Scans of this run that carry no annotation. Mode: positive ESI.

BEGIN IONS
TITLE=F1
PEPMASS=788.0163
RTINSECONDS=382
184.0736 999
185.0755 204
186.0804 325
187.0820 118
603.5336 660
624.4981 58
646.4895 74
647.4869 167
647.5229 133
649.4971 103
742.5522 53
745.4838 142
758.5787 176
759.5652 192
767.5584 80
782.5742 262
785.0522 65
788.0079 146
END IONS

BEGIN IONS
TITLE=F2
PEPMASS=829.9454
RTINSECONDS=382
184.0726 366
601.4926 165
601.5218 87
624.5038 147
645.4737 184
646.4854 999
732.5593 94
733.5563 90
742.5256 211
769.4628 129
770.4856 847
807.5683 128
808.5725 410
808.6011 369
809.5421 87
809.5908 683
810.5792 99
810.6012 132
END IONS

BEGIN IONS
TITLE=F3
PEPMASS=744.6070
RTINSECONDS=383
184.0726 993
185.0767 41
264.2659 35
314.2770 29
546.5224 57
564.5347 46
575.5018 234
601.5099 217
602.5178 176
603.5205 999
629.5423 151
685.4594 43
726.5829 189
727.5093 36
END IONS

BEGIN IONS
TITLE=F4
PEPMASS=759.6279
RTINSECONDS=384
86.0978 33
124.9998 94
184.0729 999
184.9623 22
185.0753 410
497.3435 26
757.1490 153
END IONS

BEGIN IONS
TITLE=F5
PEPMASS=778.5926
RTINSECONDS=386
184.0734 67
637.5191 999
720.5519 136
END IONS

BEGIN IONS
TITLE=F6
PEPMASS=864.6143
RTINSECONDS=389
184.0729 87
679.5644 349
723.5339 82
761.4424 41
804.4827 108
806.5685 999
END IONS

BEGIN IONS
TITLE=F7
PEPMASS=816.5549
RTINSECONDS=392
184.0734 38
631.5638 28
675.5346 999
758.5692 212
816.5555 827
END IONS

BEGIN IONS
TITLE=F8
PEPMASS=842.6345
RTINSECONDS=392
184.0735 111
415.3222 20
657.5734 83
659.5002 34
701.5507 402
783.4940 34
784.5864 999
END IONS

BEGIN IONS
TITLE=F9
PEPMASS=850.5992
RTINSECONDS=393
102.1285 10
184.0724 105
364.2637 22
365.2663 10
385.2772 30
386.2746 22
509.2935 9
608.5074 17
626.5170 8
651.5149 17
665.5464 19
735.5599 20
748.5126 14
748.5370 17
749.5296 217
790.4746 26
792.5952 118
850.5960 999
END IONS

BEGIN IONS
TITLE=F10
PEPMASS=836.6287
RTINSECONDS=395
184.0732 999
185.0761 260
186.0781 86
651.5330 860
695.5016 136
735.5717 102
749.5298 123
833.9366 66
END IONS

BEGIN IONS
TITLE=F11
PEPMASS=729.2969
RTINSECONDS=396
104.1041 22
184.0724 999
264.2629 54
264.2767 98
265.2787 251
518.5263 25
530.5202 101
549.5387 400
570.5938 26
588.5288 53
706.5419 234
711.5574 73
711.5997 713
END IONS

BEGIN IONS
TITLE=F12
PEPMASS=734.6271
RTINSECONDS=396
86.0977 50
124.9999 127
166.0621 30
184.0724 999
184.8582 86
184.9633 53
185.0671 89
185.1679 57
186.0766 29
478.3282 59
496.3387 95
551.5024 34
605.5497 29
732.2264 187
END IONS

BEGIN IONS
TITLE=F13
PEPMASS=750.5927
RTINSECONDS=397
361.2739 46
364.2613 54
365.2643 52
366.2669 27
385.2740 64
386.2774 119
387.2831 121
390.2769 34
609.5220 999
END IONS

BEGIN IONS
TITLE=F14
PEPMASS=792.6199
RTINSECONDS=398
184.0730 203
651.5325 999
734.5673 411
END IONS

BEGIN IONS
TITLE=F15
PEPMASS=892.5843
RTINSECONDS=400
184.0727 44
568.5668 41
707.6104 17
734.5580 48
751.5607 843
793.6013 17
832.5212 48
832.5553 33
834.5993 503
892.5820 999
END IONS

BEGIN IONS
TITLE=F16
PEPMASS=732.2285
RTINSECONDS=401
124.9994 23
184.0733 999
185.0756 105
714.6002 30
END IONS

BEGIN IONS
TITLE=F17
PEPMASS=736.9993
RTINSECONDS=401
86.0978 22
124.9998 50
184.0733 999
185.0765 326
186.0775 141
734.2260 39
END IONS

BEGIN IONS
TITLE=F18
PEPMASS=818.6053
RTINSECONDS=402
184.0733 196
677.5482 363
734.5678 29
735.5721 165
760.5839 763
818.5994 999
END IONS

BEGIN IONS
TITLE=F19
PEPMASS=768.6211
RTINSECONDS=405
184.0728 70
341.3047 32
627.5330 999
760.5811 109
END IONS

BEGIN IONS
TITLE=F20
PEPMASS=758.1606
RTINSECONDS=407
124.9999 35
184.0727 999
185.0744 43
734.5764 50
739.6125 26
END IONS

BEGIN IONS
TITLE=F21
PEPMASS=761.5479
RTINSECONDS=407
86.0977 42
125.0001 109
166.0624 23
184.0728 999
184.8570 43
184.9617 59
185.0751 373
496.3399 28
497.3423 39
578.5220 28
759.1606 184
END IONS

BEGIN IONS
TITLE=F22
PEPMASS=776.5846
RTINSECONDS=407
387.2896 337
390.2774 153
510.2959 22
635.5396 999
END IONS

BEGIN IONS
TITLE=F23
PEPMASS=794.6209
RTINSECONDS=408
651.5345 117
652.5387 212
653.5405 999
END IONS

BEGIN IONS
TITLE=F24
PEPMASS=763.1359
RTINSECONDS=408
124.9999 40
184.0730 999
185.0762 314
186.0772 158
760.1541 27
END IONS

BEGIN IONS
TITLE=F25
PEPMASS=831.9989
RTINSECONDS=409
184.0735 536
185.0767 45
355.0679 62
810.5732 187
810.5898 999
810.6277 172
811.5927 875
811.6252 156
812.6055 625
812.6299 141
END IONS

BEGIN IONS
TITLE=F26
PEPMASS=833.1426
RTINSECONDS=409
184.0722 999
367.1936 328
368.2044 87
503.1555 45
503.2003 102
506.3567 94
506.3740 132
507.3687 132
550.3293 134
651.5298 304
652.5242 244
652.5524 105
729.3062 68
787.4531 355
788.4508 325
810.5831 95
811.5384 81
831.4935 116
END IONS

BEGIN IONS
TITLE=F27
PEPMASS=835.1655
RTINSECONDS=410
86.0976 30
124.9996 69
184.0725 999
185.0748 69
524.3707 21
831.9362 41
832.9308 26
END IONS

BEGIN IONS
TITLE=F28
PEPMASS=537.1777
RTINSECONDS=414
147.0659 217
148.0655 87
149.0407 26
207.0302 41
221.0807 70
222.0879 69
266.0220 57
281.0515 871
282.0521 999
298.0879 45
326.9674 126
327.9652 217
341.0267 53
342.0217 149
415.0417 122
416.0363 394
504.1038 637
520.1361 539
END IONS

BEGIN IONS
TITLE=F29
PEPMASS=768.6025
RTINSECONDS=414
184.0735 23
341.3058 155
627.5338 999
END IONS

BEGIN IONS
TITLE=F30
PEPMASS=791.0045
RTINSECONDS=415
86.0977 48
164.0052 49
184.0740 999
185.0776 388
186.0779 344
187.0788 106
605.5498 902
606.5480 129
628.5596 46
649.5246 595
650.5228 49
651.5347 584
747.4949 163
747.5192 58
788.4699 69
END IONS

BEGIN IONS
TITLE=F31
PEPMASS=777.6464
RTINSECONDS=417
184.0731 573
364.2613 213
365.2647 172
385.2745 334
386.2776 403
392.2925 202
393.2953 168
413.3063 366
414.3091 512
537.3167 44
627.5353 58
628.5403 54
635.5394 39
636.5443 571
759.5526 71
768.5553 64
769.5582 68
777.6381 999
END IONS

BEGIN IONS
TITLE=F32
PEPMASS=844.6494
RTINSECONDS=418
184.0733 100
659.5964 239
703.5642 46
761.5917 40
786.6013 999
END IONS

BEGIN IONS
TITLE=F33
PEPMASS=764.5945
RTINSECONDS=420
184.0742 90
185.0761 37
186.0776 35
361.2735 18
378.2773 20
387.2903 53
404.2967 9
579.5343 124
623.5099 460
764.5911 999
END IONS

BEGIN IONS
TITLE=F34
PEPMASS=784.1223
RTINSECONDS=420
125.0023 62
184.0730 999
185.0765 69
578.5115 89
600.5148 79
601.5146 56
627.5436 121
628.5247 150
628.5577 98
642.5647 70
724.4742 87
724.5013 134
725.5040 50
734.5764 100
756.5565 76
760.5544 95
763.4532 114
764.4513 57
END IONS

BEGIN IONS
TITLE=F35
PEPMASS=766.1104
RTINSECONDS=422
184.0734 470
379.2838 56
387.2864 114
387.3051 53
388.2926 163
389.2946 74
580.5273 100
603.5349 45
623.5045 101
624.5093 430
624.5574 81
625.5175 999
651.5370 309
707.4962 59
749.4902 71
749.5134 45
749.5657 91
760.5776 48
END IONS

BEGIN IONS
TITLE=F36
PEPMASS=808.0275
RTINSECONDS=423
184.0732 770
185.0775 102
625.5187 51
652.5334 118
665.5388 49
666.5521 999
667.5409 62
749.5482 35
749.5840 66
749.6119 41
760.5740 65
761.5933 57
762.5881 45
786.5974 243
787.5994 266
788.6066 70
788.6343 37
805.0110 43
END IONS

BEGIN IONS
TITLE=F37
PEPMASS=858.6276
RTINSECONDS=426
184.0739 75
653.5497 98
675.5299 813
798.5308 121
799.5200 999
END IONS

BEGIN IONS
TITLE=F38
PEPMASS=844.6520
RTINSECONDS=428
184.0730 124
659.5950 74
703.5630 26
786.5977 999
844.6409 368
END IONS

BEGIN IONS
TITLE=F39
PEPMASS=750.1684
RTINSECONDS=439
184.0723 999
185.0766 401
359.2648 124
361.2769 396
392.2936 162
445.2621 138
579.5319 704
605.5536 829
606.5455 202
607.5634 222
608.5383 303
608.5533 473
609.5020 121
609.5211 156
609.5494 445
720.5887 769
746.5814 179
746.6172 179
END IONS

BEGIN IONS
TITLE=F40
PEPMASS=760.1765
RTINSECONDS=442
124.9999 21
184.0734 999
758.1781 21
END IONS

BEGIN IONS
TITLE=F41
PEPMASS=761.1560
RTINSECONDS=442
124.9993 28
184.0729 999
185.0757 100
END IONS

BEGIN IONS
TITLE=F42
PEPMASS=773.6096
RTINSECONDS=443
184.0730 187
185.0768 19
478.3395 8
506.3605 9
579.5382 15
601.5258 10
605.5509 7
630.5597 22
631.5566 28
631.5839 10
632.5651 257
725.5071 38
725.5540 6
762.5968 311
763.6086 14
764.6218 12
773.6181 999
END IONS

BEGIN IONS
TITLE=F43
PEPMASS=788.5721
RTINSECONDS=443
86.0980 48
125.0001 124
166.0625 28
184.0731 999
184.8585 94
184.9670 45
185.0653 82
185.1689 66
504.3438 41
506.3609 29
524.3700 97
605.5505 38
786.1009 288
END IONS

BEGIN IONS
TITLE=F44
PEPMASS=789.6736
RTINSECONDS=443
86.0981 38
124.9999 102
166.0628 21
184.0730 999
184.8563 24
184.9618 47
185.0752 385
524.3704 29
525.3741 45
606.5540 30
787.1011 184
END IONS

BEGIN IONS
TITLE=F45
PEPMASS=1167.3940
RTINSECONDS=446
184.0734 97
478.3472 57
601.5064 40
734.5641 35
751.4991 28
757.5410 29
762.6014 999
763.6110 59
783.5677 40
784.5826 955
785.5880 75
788.6146 987
789.5969 36
789.6211 122
810.6050 468
811.5972 85
811.6321 31
838.6198 45
END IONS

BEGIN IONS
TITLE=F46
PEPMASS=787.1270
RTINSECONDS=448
124.9998 29
184.0737 999
185.0776 77
601.5174 33
602.5196 21
605.5499 37
627.5342 38
628.5333 24
725.5027 34
726.5081 35
751.5268 44
752.5319 42
762.6014 308
763.6052 258
768.6364 21
784.5825 378
785.5856 323
END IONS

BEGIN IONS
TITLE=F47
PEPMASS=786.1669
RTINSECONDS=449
124.9992 25
184.0735 999
185.0772 28
602.5373 49
725.5093 36
726.5122 78
761.5898 30
762.6062 131
763.6011 57
764.6042 30
768.6468 37
782.5579 28
783.5652 36
784.0563 22
784.5806 98
END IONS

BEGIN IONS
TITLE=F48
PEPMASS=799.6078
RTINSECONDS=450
184.0725 178
504.3458 24
605.5509 28
627.5291 99
658.5781 104
751.5237 140
788.6138 999
789.6213 87
790.6278 28
791.6299 23
799.5986 335
END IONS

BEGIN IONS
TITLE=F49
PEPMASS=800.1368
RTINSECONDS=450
146.9814 22
184.0731 285
504.3457 35
605.5507 37
606.5563 25
627.5327 101
628.5338 81
658.5850 21
751.5236 151
752.5251 130
788.6157 999
789.6196 959
790.6248 55
END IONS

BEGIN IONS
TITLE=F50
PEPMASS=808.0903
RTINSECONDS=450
184.0739 242
185.0768 44
186.0755 13
414.3122 19
504.3454 105
505.3519 36
506.3611 87
507.3648 29
605.5487 43
606.5547 27
665.4494 16
665.9631 19
666.5905 52
767.4930 13
768.4880 14
788.6184 50
789.6223 17
808.0886 999
END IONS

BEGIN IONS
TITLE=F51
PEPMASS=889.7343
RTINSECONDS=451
184.0737 124
788.6165 999
789.6179 46
790.6246 51
889.7277 61
END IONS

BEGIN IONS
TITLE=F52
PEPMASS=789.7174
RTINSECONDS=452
86.0980 35
125.0004 104
184.0734 999
184.8566 23
184.9626 50
185.0756 390
524.3704 32
525.3743 45
606.5534 27
787.1012 199
END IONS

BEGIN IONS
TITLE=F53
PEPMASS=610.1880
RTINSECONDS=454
147.0651 20
221.0847 93
263.2359 38
267.0004 114
281.0489 94
311.2570 24
313.2741 436
326.9714 31
337.2744 336
339.2859 29
355.0703 533
400.9861 59
415.0381 34
489.0569 34
575.5038 598
577.1260 27
593.5146 38
610.1838 999
END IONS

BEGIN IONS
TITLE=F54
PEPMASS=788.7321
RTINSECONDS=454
86.0978 41
124.9999 98
166.0624 25
184.0729 999
184.8585 74
184.9648 52
185.0655 60
185.1686 55
504.3462 38
506.3606 28
524.3716 87
605.5503 35
786.1012 253
END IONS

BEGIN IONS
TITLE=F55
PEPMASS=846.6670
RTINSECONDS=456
184.0733 108
661.6122 66
788.6157 999
846.6649 214
END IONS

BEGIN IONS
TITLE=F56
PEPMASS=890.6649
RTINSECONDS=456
184.0728 138
762.6075 7
788.6177 51
789.6147 323
832.6055 8
887.8255 8
890.6631 999
END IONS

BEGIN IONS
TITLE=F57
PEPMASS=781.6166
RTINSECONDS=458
294.3141 30
295.3192 26
307.3009 35
308.3035 28
389.3055 828
390.3094 999
392.2928 480
393.2965 387
512.3148 57
513.3154 83
639.5724 37
640.5739 560
763.5829 70
779.0998 31
END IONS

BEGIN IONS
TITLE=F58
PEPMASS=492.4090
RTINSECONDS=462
60.0838 43
88.1106 25
100.1135 46
101.1155 40
102.1294 999
149.0237 64
251.0356 23
251.0548 26
307.1107 63
363.1730 172
391.2925 21
409.1877 42
419.2343 62
419.2528 41
475.3015 248
492.4057 414
END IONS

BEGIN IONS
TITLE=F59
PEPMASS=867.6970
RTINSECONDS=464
184.0733 106
185.0792 20
262.0483 91
263.0547 36
389.3055 286
392.2920 121
512.3114 30
639.5391 25
639.5732 77
726.5123 21
778.1111 27
780.5925 999
785.5936 58
807.5208 22
809.5876 92
END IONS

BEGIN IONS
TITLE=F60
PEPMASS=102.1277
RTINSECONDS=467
53.0053 13
58.0677 36
59.9014 13
60.0478 669
60.0847 359
74.0981 14
102.1294 999
END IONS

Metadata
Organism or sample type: Mus musculus
Sample: material: retina; genotype: db/m; health: control; enos background: +/+
Dataset: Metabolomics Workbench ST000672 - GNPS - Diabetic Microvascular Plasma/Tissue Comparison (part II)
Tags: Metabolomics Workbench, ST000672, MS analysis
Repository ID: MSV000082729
